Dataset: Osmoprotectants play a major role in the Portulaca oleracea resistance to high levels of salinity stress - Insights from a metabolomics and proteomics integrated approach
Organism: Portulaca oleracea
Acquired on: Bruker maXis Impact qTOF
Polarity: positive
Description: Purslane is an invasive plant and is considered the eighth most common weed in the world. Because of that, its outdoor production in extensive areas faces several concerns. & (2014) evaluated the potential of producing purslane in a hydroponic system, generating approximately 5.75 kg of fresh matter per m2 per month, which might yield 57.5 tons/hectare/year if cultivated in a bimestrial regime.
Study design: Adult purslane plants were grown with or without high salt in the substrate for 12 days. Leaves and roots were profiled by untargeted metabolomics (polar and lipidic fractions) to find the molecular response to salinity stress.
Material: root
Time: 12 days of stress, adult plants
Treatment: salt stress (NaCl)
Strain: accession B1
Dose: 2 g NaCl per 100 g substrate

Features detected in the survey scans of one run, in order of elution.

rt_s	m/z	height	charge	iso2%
5	341.3	2.3e3	-	-
5	309.2	1.3e3	-	-
5	531.4	2.5e3	-	-
5	487.4	2.3e3	-	-
5	563.5	2.3e3	-	-
5	449.3	2.2e3	-	-
5	829.7	2.0e3	-	-
5	801.7	2.0e3	-	-
5	581.4	2.0e3	-	-
5	421.3	1.8e3	-	-
5	361.2	1.7e3	-	-
5	619.4	1.7e3	-	-
5	815.7	1.7e3	-	-
5	405.3	1.6e3	-	-
5	625.4	1.6e3	-	-
5	245.1	1.5e3	-	-
5	930.8	1.4e3	-	-
5	765.2	1.4e3	-	-
5	549.5	1.3e3	-	-
5	173.1	2.5e3	-	-
5	577.5	2.5e3	-	-
5	241.1	2.2e3	-	-
5	385.2	2.1e3	-	-
5	437.2	2.1e3	-	-
5	367.3	2.0e3	-	-
5	309.2	1.9e3	-	-
5	575.4	1.9e3	-	-
5	181.1	1.7e3	-	-
5	223.1	1.6e3	-	-
5	291.2	1.6e3	-	-
5	122.1	1.6e3	-	-
6	211.1	1.5e3	-	-
6	907.5	1.9e3	-	-
6	861.8	1.4e3	-	-
6	200.1	2.0e3	-	-
6	283.2	1.3e3	-	-
7	669.4	1.7e3	-	-
7	332.9	1.5e3	-	-
8	197.0	2.1e3	-	-
8	175.0	2.3e3	-	-
10	103.1	2.3e3	-	-
10	177.0	1.3e3	-	-
11	220.0	1.6e3	-	-
13	238.0	1.6e3	-	-
16	177.0	2.0e3	-	-
22	119.1	1.9e3	-	-
23	238.0	1.1e3	-	-
23	160.0	1.6e3	-	-
26	186.0	1.2e3	-	-
27	119.1	1.5e3	-	-
31	177.0	1.7e3	-	-
33	102.1	1.7e3	-	-
37	186.0	1.4e3	-	-
37	149.0	2.1e3	-	-
38	119.1	1.4e3	-	-
41	236.0	1.7e3	-	-
41	186.0	1.6e3	-	-
42	160.0	2.5e3	-	-
42	218.0	2.3e3	-	-
42	205.0	1.8e3	-	-
44	244.0	2.3e3	-	-
44	117.1	1.5e3	-	-
44	524.9	2.4e3	-	-
44	441.0	2.4e3	-	-
44	268.9	2.3e3	-	-
44	526.9	2.1e3	-	-
44	410.9	2.1e3	-	-
44	305.0	1.9e3	-	-
44	82.0	1.5e3	-	-
44	412.9	1.4e3	-	-
44	525.9	1.4e3	-	-
45	202.0	2.4e3	-	-
45	75.5	2.4e3	-	-
45	159.0	2.3e3	-	-
45	333.0	2.2e3	-	-
45	169.1	2.1e3	-	-
45	428.9	2.0e3	-	-
45	83.5	2.0e3	-	-
45	173.1	2.0e3	-	-
45	272.0	1.9e3	-	-
45	288.0	1.8e3	-	-
45	300.0	1.7e3	-	-
45	231.9	1.6e3	-	-
45	403.9	1.6e3	-	-
45	86.5	1.5e3	-	-
45	184.0	1.5e3	-	-
45	442.0	1.5e3	-	-
45	430.9	1.4e3	-	-
45	516.9	1.3e3	-	-
45	443.0	2.3e3	-	-
45	204.1	2.3e3	-	-
45	102.6	2.2e3	-	-
45	292.0	2.2e3	-	-
45	303.1	2.2e3	-	-
45	133.0	2.0e3	-	-
45	90.5	1.9e3	-	-
45	101.0	1.8e3	-	-
45	289.0	1.6e3	-	-
45	123.0	2.3e3	-	-
45	143.0	1.4e3	-	-
46	119.1	2.1e3	-	-
46	273.0	1.9e3	-	-
47	160.0	2.3e3	-	-
47	218.0	1.3e3	-	-
48	177.0	1.9e3	-	-
48	424.9	1.9e3	-	-
49	288.9	1.7e3	-	-
50	156.0	2.3e3	-	-
50	828.8	1.5e3	-	-
50	396.9	2.4e3	-	-
50	990.8	1.9e3	-	-
50	844.8	1.6e3	-	-
50	804.8	1.4e3	-	-
50	614.8	2.4e3	-	-
50	834.7	2.0e3	-	-
50	464.9	2.0e3	-	-
50	766.8	1.7e3	-	-
50	736.8	1.7e3	-	-
50	878.8	1.6e3	-	-
51	448.9	1.7e3	-	-
51	532.8	1.6e3	-	-
52	189.2	2.3e3	-	-
52	156.1	2.5e3	-	-
52	110.1	1.4e3	-	-
53	179.0	2.1e3	-	-
53	286.1	1.9e3	-	-
54	304.2	2.5e3	-	-
55	169.1	2.2e3	-	-
55	142.0	1.5e3	-	-
57	305.1	1.4e3	-	-
57	119.1	1.5e3	-	-
57	261.0	1.3e3	-	-
58	120.1	1.6e3	-	-
58	141.1	2.1e3	-	-
60	328.1	2.2e3	-	-
61	109.0	2.5e3	-	-
61	113.0	2.2e3	-	-
61	193.0	1.6e3	-	-
61	212.1	1.5e3	-	-
62	85.0	2.4e3	-	-
62	149.0	1.7e3	-	-
63	264.0	1.4e3	-	-
64	204.1	2.0e3	-	-
64	222.0	1.5e3	-	-
64	176.1	1.8e3	-	-
65	262.0	1.8e3	-	-
67	386.2	2.1e3	-	-
68	337.2	2.2e3	-	-
68	142.0	1.5e3	-	-
70	286.1	2.4e3	-	-
70	255.1	2.4e3	-	-
70	93.1	2.4e3	-	-
71	441.1	1.7e3	-	-
71	458.2	2.1e3	-	-
72	276.0	2.3e3	-	-
72	522.2	1.8e3	-	-
72	533.2	1.6e3	-	-
72	271.1	2.2e3	-	-
72	187.1	1.9e3	-	-
72	276.1	1.7e3	-	-
72	277.1	1.2e3	-	-
72	388.2	1.9e3	-	-
73	541.1	1.6e3	-	-
73	576.1	2.0e3	-	-
73	362.1	1.8e3	-	-
73	154.1	1.4e3	-	-
73	119.1	1.2e3	-	-
73	397.0	2.1e3	-	-
74	707.2	2.1e3	-	-
75	381.1	2.1e3	-	-
75	366.1	1.2e3	-	-
77	142.0	1.4e3	-	-
78	739.2	1.5e3	-	-
80	783.2	1.8e3	-	-
80	523.2	1.7e3	-	-
81	154.1	2.2e3	-	-
82	441.1	1.5e3	-	-
82	505.2	1.2e3	-	-
82	496.2	1.8e3	-	-
84	142.0	1.6e3	-	-
86	278.0	1.7e3	-	-
86	322.0	1.5e3	-	-
87	278.0	2.1e3	-	-
87	157.0	1.8e3	-	-
90	149.0	2.2e3	-	-
91	225.1	1.3e3	-	-
92	142.0	1.8e3	-	-
99	159.0	1.4e3	-	-
101	203.0	1.2e3	-	-
103	142.0	1.9e3	-	-
105	225.1	1.4e3	-	-
113	102.1	1.5e3	-	-
114	203.0	1.4e3	-	-
119	104.1	2.1e3	-	-
120	119.1	1.3e3	-	-
121	203.0	1.1e3	-	-
122	142.0	1.9e3	-	-
124	159.0	1.4e3	-	-
127	142.0	1.6e3	-	-
129	103.1	2.4e3	-	-
136	119.1	1.3e3	-	-
142	203.0	1.4e3	-	-
144	119.1	1.6e3	-	-
145	203.0	1.3e3	-	-
150	119.1	1.7e3	-	-
151	423.0	1.4e3	-	-
151	149.0	2.0e3	-	-
152	536.0	1.6e3	-	-
154	615.0	1.8e3	-	-
154	176.0	2.2e3	-	-
154	216.0	1.5e3	-	-
154	292.0	1.7e3	-	-
154	647.0	1.2e3	-	-
155	308.0	1.6e3	-	-
155	441.0	1.6e3	-	-
155	630.0	1.5e3	-	-
157	154.1	1.3e3	-	-
159	137.1	1.6e3	-	-
164	149.0	1.5e3	-	-
167	431.0	1.4e3	-	-
167	243.0	1.6e3	-	-
169	203.0	1.4e3	-	-
170	130.0	2.0e3	-	-
173	159.0	1.1e3	-	-
174	119.1	1.4e3	-	-
175	149.0	1.8e3	-	-
175	142.0	1.5e3	-	-
178	210.1	1.6e3	-	-
179	334.1	1.4e3	-	-
185	119.1	1.3e3	-	-
190	142.0	1.9e3	-	-
190	225.1	1.2e3	-	-
191	119.1	2.0e3	-	-
200	225.1	1.4e3	-	-
201	203.0	1.1e3	-	-
204	225.1	1.1e3	-	-
205	203.0	1.5e3	-	-
205	149.0	1.7e3	-	-
208	119.1	1.5e3	-	-
210	142.0	1.6e3	-	-
216	142.0	1.6e3	-	-
229	159.0	1.2e3	-	-
235	203.0	1.5e3	-	-
236	164.1	1.5e3	-	-
239	165.1	2.5e3	-	-
239	182.1	2.1e3	-	-
240	136.1	2.3e3	-	-
240	149.0	1.7e3	-	-
247	119.1	1.6e3	-	-
249	159.0	1.3e3	-	-
252	142.0	1.5e3	-	-
253	149.0	1.3e3	-	-
258	149.0	1.4e3	-	-
262	119.1	1.6e3	-	-
264	225.1	1.4e3	-	-
271	225.1	1.5e3	-	-
275	119.1	1.5e3	-	-
276	149.0	1.8e3	-	-
277	225.1	1.6e3	-	-
281	203.0	1.7e3	-	-
284	165.1	1.1e3	-	-
289	142.0	1.5e3	-	-
291	664.1	1.9e3	-	-
293	119.1	1.5e3	-	-
299	102.1	1.6e3	-	-
307	119.1	1.5e3	-	-
309	166.1	2.2e3	-	-
313	102.1	1.4e3	-	-
317	119.1	1.4e3	-	-
318	136.1	1.7e3	-	-
323	195.1	1.8e3	-	-
324	149.0	2.3e3	-	-
328	152.1	2.0e3	-	-
330	225.1	1.8e3	-	-
330	88.1	1.7e3	-	-
334	102.1	1.3e3	-	-
341	119.1	1.5e3	-	-
347	252.2	1.8e3	-	-
348	222.1	1.4e3	-	-
351	316.1	2.4e3	-	-
351	102.1	1.5e3	-	-
352	119.1	1.3e3	-	-
355	225.1	1.9e3	-	-
357	222.1	2.3e3	-	-
358	102.1	1.5e3	-	-
361	119.1	1.7e3	-	-
364	102.1	1.9e3	-	-
365	208.1	2.3e3	-	-
365	202.0	1.5e3	-	-
366	149.0	1.8e3	-	-
368	225.1	1.4e3	-	-
368	203.0	1.4e3	-	-
368	119.1	1.8e3	-	-
369	87.0	2.2e3	-	-
374	119.1	1.8e3	-	-
374	317.1	1.8e3	-	-
377	225.1	1.5e3	-	-
379	87.0	2.1e3	-	-
379	105.0	1.4e3	-	-
382	192.1	1.5e3	-	-
382	203.0	1.4e3	-	-
385	87.0	1.7e3	-	-
387	622.2	2.0e3	-	-
389	180.1	2.3e3	-	-
389	119.1	1.6e3	-	-
390	168.1	2.0e3	-	-
392	102.1	1.8e3	-	-
393	686.2	2.0e3	-	-
393	281.1	2.1e3	-	-
393	655.2	2.0e3	-	-
394	263.1	1.9e3	-	-
395	252.2	2.5e3	-	-
395	149.0	1.8e3	-	-
396	105.0	1.4e3	-	-
398	119.1	1.5e3	-	-
398	103.1	2.3e3	-	-
402	409.1	2.2e3	-	-
408	482.2	2.0e3	-	-
409	375.1	2.1e3	-	-
409	345.1	1.9e3	-	-
409	474.2	2.4e3	-	-
409	433.1	2.4e3	-	-
410	119.1	1.8e3	-	-
411	165.1	1.4e3	-	-
415	149.0	1.7e3	-	-
416	192.1	1.8e3	-	-
416	409.2	1.4e3	-	-
417	209.1	1.2e3	-	-
418	225.1	1.7e3	-	-
420	375.1	1.8e3	-	-
420	346.1	1.5e3	-	-
421	345.1	1.6e3	-	-
429	225.1	1.6e3	-	-
431	223.1	1.9e3	-	-
431	96.5	1.1e3	-	-
431	119.1	1.7e3	-	-
433	314.1	1.8e3	-	-
434	96.0	1.2e3	-	-
441	225.1	1.6e3	-	-
441	96.0	1.3e3	-	-
442	119.1	1.6e3	-	-
445	431.1	2.2e3	-	-
445	213.1	2.3e3	-	-
446	105.0	1.2e3	-	-
447	130.2	1.7e3	-	-
451	105.0	1.3e3	-	-
451	431.1	2.2e3	-	-
452	236.2	2.0e3	-	-
452	758.3	1.6e3	-	-
452	211.1	2.5e3	-	-
455	225.1	1.6e3	-	-
456	105.0	1.3e3	-	-
459	119.1	1.9e3	-	-
462	388.3	1.6e3	-	-
463	96.0	1.2e3	-	-
465	105.0	1.6e3	-	-
466	119.1	1.2e3	-	-
468	177.1	1.7e3	-	-
471	357.1	1.5e3	-	-
474	207.1	1.8e3	-	-
474	225.1	1.5e3	-	-
478	142.0	1.5e3	-	-
483	225.1	1.6e3	-	-
485	119.1	1.8e3	-	-
486	96.5	1.3e3	-	-
487	96.0	1.4e3	-	-
491	96.5	1.5e3	-	-
492	225.1	1.5e3	-	-
500	225.1	1.8e3	-	-
501	553.2	1.6e3	-	-
502	273.1	2.1e3	-	-
502	251.1	2.4e3	-	-
503	119.1	1.8e3	-	-
505	96.5	1.2e3	-	-
506	96.0	1.6e3	-	-
512	238.0	1.6e3	-	-
513	96.5	1.4e3	-	-
514	96.0	1.5e3	-	-
519	96.5	1.2e3	-	-
522	119.1	1.9e3	-	-
523	96.0	1.5e3	-	-
523	105.0	1.3e3	-	-
525	654.3	1.3e3	-	-
527	600.3	2.0e3	-	-
528	249.1	2.2e3	-	-
531	506.2	2.2e3	-	-
532	203.0	1.2e3	-	-
533	142.0	1.6e3	-	-
533	96.0	1.5e3	-	-
535	545.2	2.2e3	-	-
536	203.0	1.3e3	-	-
540	391.1	1.6e3	-	-
540	291.1	1.6e3	-	-
541	105.0	1.2e3	-	-
543	119.1	2.0e3	-	-
543	225.1	1.6e3	-	-
544	142.0	1.8e3	-	-
545	352.1	1.8e3	-	-
545	177.1	1.7e3	-	-
549	97.0	1.2e3	-	-
